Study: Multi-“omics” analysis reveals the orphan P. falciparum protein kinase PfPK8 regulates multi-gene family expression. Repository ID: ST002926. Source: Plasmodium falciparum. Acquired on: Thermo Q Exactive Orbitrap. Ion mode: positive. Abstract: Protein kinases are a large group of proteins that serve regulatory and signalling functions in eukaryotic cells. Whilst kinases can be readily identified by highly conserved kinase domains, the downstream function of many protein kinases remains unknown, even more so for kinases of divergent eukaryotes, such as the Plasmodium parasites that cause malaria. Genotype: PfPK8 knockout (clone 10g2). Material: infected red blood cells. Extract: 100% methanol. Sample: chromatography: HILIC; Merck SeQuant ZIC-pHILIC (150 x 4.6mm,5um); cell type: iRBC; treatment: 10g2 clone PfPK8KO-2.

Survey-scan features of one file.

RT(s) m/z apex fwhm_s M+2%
654 97.065 1.3e5 19 -
654 735.570 1.2e5 7 -
655 132.112 1.2e6 4 -
655 263.196 1.1e6 9 -
655 132.094 7.2e5 3 -
655 154.084 7.1e5 9 -
655 132.088 4.0e5 3 -
655 130.966 3.7e5 5 -
655 227.677 2.6e5 18 -
655 251.164 2.6e5 37 -
655 114.055 2.4e5 140 -
655 133.099 2.1e5 13 -
655 212.078 2.0e5 14 -
655 133.072 2.0e5 18 -
655 340.202 1.9e5 12 -
655 763.602 1.9e5 35 -
655 412.304 1.8e5 11 -
655 378.212 1.6e5 104 -
655 220.629 1.4e5 7 -
655 123.080 1.3e5 12 -
655 284.331 1.3e5 9 -
655 269.194 1.2e5 8 -
656 746.569 8.5e5 146 -
656 340.304 4.2e5 19 -
656 748.577 2.0e5 18 -
656 758.568 1.4e5 14 -
656 389.254 1.3e5 13 -
656 417.198 1.3e5 8 -
657 235.092 4.6e5 19 -
657 386.193 3.6e5 15 -
657 720.548 1.8e5 12 -
657 348.774 1.4e5 13 -
657 217.082 1.3e5 10 -
658 406.170 9.2e5 16 -
658 349.264 6.2e5 56 -
658 221.113 2.4e5 29 -
658 362.217 1.3e5 26 -
659 422.144 4.5e5 13 -
659 192.598 2.3e5 15 -
659 239.126 1.9e5 11 -
659 351.250 1.7e5 6 -
659 742.536 1.2e5 16 -
659 199.070 1.1e5 12 -
660 189.160 1.9e5 12 -
660 453.411 1.7e5 11 -
660 213.160 1.5e5 23 -
660 883.608 1.2e5 17 -
660 138.055 1.2e5 8 -
661 280.139 1.9e5 16 -
661 462.232 1.9e5 15 -
662 204.123 1.1e6 15 -
662 161.091 6.6e5 10 -
662 439.182 5.3e5 17 -
662 462.851 1.8e5 18 -
662 150.076 1.7e5 5 -
663 412.183 1.3e5 14 -
665 162.076 1.1e6 10 -
665 790.557 4.4e5 141 -
665 461.164 2.3e5 16 -
666 247.129 6.0e5 17 -
666 340.225 3.2e5 13 -
666 100.112 1.7e5 14 -
666 145.133 1.7e5 16 -
666 412.711 1.2e5 12 -
667 398.203 3.0e5 17 -
668 295.129 1.6e5 11 -
668 269.111 1.3e5 15 -
669 191.103 4.5e5 16 -
669 235.172 1.4e5 8 -
669 340.328 1.2e5 9 -
670 335.164 2.0e5 15 -
670 318.191 1.3e5 8 -
671 86.096 1.1e6 6 -
671 298.151 1.1e6 16 -
672 786.164 3.7e5 15 -
672 455.250 1.5e5 23 -
672 808.145 1.4e5 10 -
673 101.071 2.2e5 45 -
673 372.117 2.0e5 13 -
674 334.161 1.2e6 20 -
674 247.166 4.8e5 199 -
674 356.143 4.6e5 22 -
674 159.149 3.3e5 17 -
674 297.144 1.9e5 15 -
674 132.120 1.9e5 14 -
674 299.154 1.5e5 14 -
674 370.234 1.2e5 14 -
674 221.176 1.2e5 4 -
674 320.133 1.2e5 10 -
676 465.256 1.8e5 10 -
676 347.249 1.4e5 16 -
676 497.271 1.2e5 14 -
677 263.196 1.0e6 7 -
677 154.084 9.6e5 7 -
677 515.225 5.4e5 17 -
677 166.050 5.3e5 118 -
677 130.966 2.4e5 11 -
677 340.716 2.1e5 14 -
677 100.112 1.8e5 12 -
677 282.192 1.6e5 11 -
